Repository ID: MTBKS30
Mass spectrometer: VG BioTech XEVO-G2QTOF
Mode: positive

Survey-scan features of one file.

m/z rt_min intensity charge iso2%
112.017 3.28 1.3e2 - -
130.965 3.29 3.6e2 - -
694.255 3.29 1.8e2 - -
295.110 3.29 1.3e2 - -
409.185 3.30 2.5e2 - -
294.122 3.30 1.9e2 - -
955.274 3.30 1.7e2 - -
388.252 3.30 1.4e2 - -
171.099 3.30 1.4e2 - -
199.989 3.30 2.1e2 - -
479.650 3.30 2.1e2 - -
171.991 3.30 1.8e2 - -
652.239 3.30 1.2e2 - -
955.300 3.31 2.2e2 - -
484.199 3.31 1.2e2 - -
365.063 3.32 3.2e2 - -
111.017 3.32 1.3e2 - -
130.051 3.33 1.0e2 - -
186.959 3.33 1.7e2 - -
748.168 3.33 1.1e2 - -
154.991 3.34 1.6e2 - -
256.154 3.35 3.4e2 - -
746.168 3.35 3.4e2 - -
397.074 3.35 1.5e2 - -
470.645 3.35 1.2e2 - -
762.133 3.38 3.7e2 - -
707.184 3.38 3.5e2 1 -
270.006 3.38 2.8e2 - -
307.089 3.38 1.7e2 - -
171.099 3.38 1.6e2 - -
832.234 3.38 1.2e2 - -
375.069 3.40 3.9e2 - -
371.114 3.40 3.8e2 - -
175.059 3.40 3.6e2 - -
139.040 3.40 3.0e2 - -
111.043 3.40 2.2e2 - -
727.175 3.40 1.5e2 - -
337.081 3.40 1.4e2 - -
125.095 3.40 1.0e2 - -
180.040 3.41 3.8e2 - -
